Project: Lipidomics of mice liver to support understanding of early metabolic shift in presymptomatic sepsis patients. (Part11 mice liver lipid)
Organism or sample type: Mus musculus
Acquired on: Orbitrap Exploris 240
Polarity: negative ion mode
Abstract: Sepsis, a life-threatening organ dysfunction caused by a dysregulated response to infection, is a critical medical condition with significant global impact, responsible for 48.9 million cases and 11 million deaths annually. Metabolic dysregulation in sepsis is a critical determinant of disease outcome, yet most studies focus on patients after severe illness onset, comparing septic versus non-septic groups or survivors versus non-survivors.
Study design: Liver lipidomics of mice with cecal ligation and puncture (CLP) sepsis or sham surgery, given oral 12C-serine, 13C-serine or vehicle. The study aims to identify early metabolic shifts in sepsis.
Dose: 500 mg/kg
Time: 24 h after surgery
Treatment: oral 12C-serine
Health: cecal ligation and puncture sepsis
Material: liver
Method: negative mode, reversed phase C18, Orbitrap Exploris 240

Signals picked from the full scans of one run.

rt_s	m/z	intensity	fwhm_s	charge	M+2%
826	566.835	6.5e4	32	-	-
827	1217.133	2.0e5	4	1	-
827	780.372	1.6e5	4	1	93
827	634.822	7.9e4	8	-	-
827	430.860	6.7e4	26	-	-
827	964.212	6.4e4	4	-	-
827	372.901	1.3e5	35	-	-
827	261.892	8.6e4	14	-	-
827	1040.215	6.8e4	3	1	-
828	221.842	1.0e5	18	-	-
828	763.505	8.2e4	3	-	-
828	949.164	8.1e4	5	1	69
828	570.846	7.9e4	12	-	-
828	234.912	7.2e4	26	-	-
828	1155.192	6.6e4	10	-	-
828	756.591	6.4e4	3	-	-
829	734.546	3.4e5	4	1	16
829	743.448	1.9e5	3	1	65
829	708.534	1.3e5	4	-	-
829	753.476	1.3e5	4	-	-
829	690.585	1.0e5	3	-	-
829	203.074	1.0e5	5	-	-
829	618.582	9.9e4	3	-	-
829	840.573	9.5e4	5	1	-
829	908.560	7.7e4	3	-	-
829	727.461	7.0e4	3	-	-
829	460.104	6.9e4	7	-	-
829	327.921	6.9e4	40	-	-
829	752.550	1.8e5	5	1	-
829	917.646	9.7e4	5	-	-
830	990.647	2.1e5	3	1	-
830	1055.244	1.8e5	3	1	91
830	1235.144	1.7e5	4	1	99
830	989.648	1.3e5	4	-	-
830	1093.221	1.1e5	3	-	-
830	1057.635	9.6e4	5	1	-
830	798.601	7.4e4	5	-	-
830	1125.623	6.8e4	5	1	-
831	965.195	4.0e5	4	-	-
831	871.661	2.2e5	4	1	-
831	995.664	2.1e5	5	1	-
831	875.145	1.3e5	3	-	-
831	876.146	1.3e5	5	-	-
831	877.145	1.2e5	3	-	-
831	778.529	1.1e5	3	-	-
831	1063.653	9.1e4	5	1	-
831	1379.107	9.0e4	3	1	83
831	985.633	7.7e4	5	-	-
831	737.593	6.4e4	5	-	-
831	901.662	2.2e5	5	1	-
831	969.649	1.2e5	5	-	-
831	849.661	1.1e5	5	1	76
831	803.545	9.8e4	4	-	-
831	918.651	6.9e4	4	-	-
831	823.645	6.7e4	4	-	-
832	964.632	1.9e5	4	1	-
832	841.634	1.1e5	3	-	-
832	1032.621	7.8e4	3	-	-
832	502.138	7.8e4	8	-	-
832	958.615	6.5e4	4	1	-
833	804.581	3.7e5	4	1	-
833	683.576	3.6e5	5	1	-
833	760.561	1.7e5	3	-	-
833	779.492	8.9e4	3	-	-
834	871.691	1.3e5	4	1	-
835	744.140	4.0e5	4	-	-
835	1055.244	3.9e5	3	1	87
835	965.194	3.8e5	4	-	-
835	966.195	3.7e5	4	-	-
835	967.194	3.7e5	3	1	43
835	745.137	3.1e5	3	1	31
835	1336.196	2.9e5	4	1	-
835	203.087	2.5e5	4	-	-
835	1326.170	2.1e5	4	-	-
835	1346.226	1.4e5	3	1	-
835	1117.625	1.1e5	5	-	-
835	862.664	9.3e4	5	-	-
835	248.900	8.8e4	32	-	-
835	638.834	6.4e4	28	-	-
836	1025.161	3.4e5	3	1	97
836	1327.168	3.1e5	4	-	-
836	297.047	2.8e5	3	-	-
836	1093.220	2.5e5	4	1	49
836	835.645	2.3e5	4	-	-
836	1262.287	2.0e5	4	1	-
836	1169.237	1.9e5	5	1	81
836	1091.222	1.9e5	4	1	-
836	224.028	1.8e5	3	-	-
836	1348.225	1.7e5	4	-	-
836	1273.307	1.7e5	3	1	-
836	225.025	1.6e5	3	-	-
836	1043.621	1.5e5	3	1	-
836	1367.258	1.4e5	4	1	-
836	240.059	1.4e5	3	-	-
836	1049.637	1.4e5	5	1	-
836	567.088	1.3e5	3	-	-
836	903.633	1.3e5	5	-	-
836	1111.606	1.2e5	4	1	-
836	1351.175	1.0e5	3	1	-
836	1097.208	9.0e4	5	1	99
836	1291.277	8.8e4	3	1	71
836	1388.169	8.7e4	3	-	-
836	1375.185	8.6e4	3	1	83
836	1231.204	8.6e4	5	-	-
836	1359.297	8.4e4	3	1	-
836	877.143	8.2e4	3	-	-
836	462.879	7.8e4	11	-	-
836	241.056	7.8e4	3	-	-
836	1385.261	7.3e4	3	1	-
836	981.649	3.1e5	5	1	23
836	1260.288	1.4e5	4	1	-
836	1153.186	1.3e5	5	1	-
836	975.632	1.2e5	5	-	-
836	1151.188	1.1e5	5	1	-
836	723.593	9.0e4	3	1	-
836	997.623	7.7e4	5	-	-
836	1350.183	6.8e4	3	-	-
836	930.648	6.6e4	3	-	-
837	971.620	1.0e5	5	-	-
837	686.577	9.7e4	3	-	-
837	837.645	7.7e4	3	-	-
838	1194.161	1.1e5	3	1	59
838	1204.178	8.0e4	5	1	64
841	1158.169	1.4e5	9	1	59
841	461.116	1.1e5	4	-	-
841	1157.169	1.1e5	8	-	-
842	640.588	4.0e5	4	1	10
842	679.581	3.9e5	4	-	-
842	1055.245	3.9e5	4	1	90
842	966.195	2.6e5	5	1	-
842	630.560	2.1e5	4	1	29
842	1085.129	1.8e5	5	1	106
842	1169.238	1.7e5	5	1	88
842	780.581	1.4e5	4	1	-
842	708.574	1.2e5	4	1	-
842	653.565	9.2e4	4	-	-
842	969.192	7.7e4	5	1	-
842	1091.222	1.3e5	5	-	-
842	637.589	1.2e5	6	1	-
842	654.578	9.6e4	3	-	-
842	856.688	8.1e4	3	-	-
842	627.560	6.6e4	5	-	-
843	743.139	2.7e5	5	1	58
843	830.672	1.2e5	4	-	-
845	720.371	1.1e5	4	-	-
846	746.591	2.9e5	4	1	-
846	691.581	2.6e5	4	1	21
846	792.581	9.9e4	3	1	-
846	1025.161	2.5e5	7	1	95
846	682.591	2.3e5	5	-	-
846	709.610	1.6e5	5	-	-
846	760.607	1.5e5	5	1	-
846	705.598	1.3e5	5	1	-
847	642.560	2.7e5	4	1	37
847	665.566	1.3e5	4	1	-
847	1119.208	9.0e4	5	1	-
847	1153.188	8.7e4	5	-	-
847	1152.191	6.6e4	5	-	-
848	720.575	1.5e5	3	1	-
848	1139.242	8.7e4	3	1	88
848	842.672	3.3e5	4	1	15
848	832.644	1.4e5	4	1	45
848	910.659	1.0e5	4	-	-
849	1087.128	1.6e5	4	1	39
849	1085.128	1.4e5	4	-	-
849	847.689	7.2e4	5	1	-
851	1205.262	8.6e4	10	1	-
852	678.604	3.4e5	3	1	-
852	1400.186	1.7e5	3	1	-
852	744.139	8.5e4	5	-	-
852	1063.652	3.4e5	5	1	20
852	1402.184	3.1e5	4	1	81
852	989.647	2.9e5	5	1	16
852	1411.216	2.9e5	4	1	-
852	1335.305	2.2e5	4	1	72
852	203.087	2.1e5	5	-	-
852	1410.215	2.0e5	4	-	-
852	1435.312	1.9e5	3	1	65
852	1125.622	1.9e5	5	1	-
852	297.047	1.9e5	4	-	-
852	1131.641	1.7e5	5	1	-
852	1442.275	1.7e5	3	1	71
852	668.575	1.6e5	3	-	-
852	1334.304	1.6e5	4	-	-
852	224.027	1.4e5	5	-	-
852	1347.324	1.4e5	4	1	-
852	1012.652	1.3e5	5	1	-
852	314.078	1.2e5	4	-	-
852	1420.241	1.2e5	4	1	-
852	1441.277	1.2e5	3	-	-
852	911.653	1.2e5	5	1	-
852	387.097	1.2e5	3	-	-
852	1121.611	1.0e5	3	-	-
852	240.059	9.3e4	4	-	-
852	201.071	8.9e4	5	-	-
852	1462.193	8.8e4	3	-	-
852	1079.627	8.5e4	5	-	-
852	1448.203	6.7e4	4	1	99
852	241.056	6.7e4	3	-	-
852	933.630	6.7e4	4	-	-
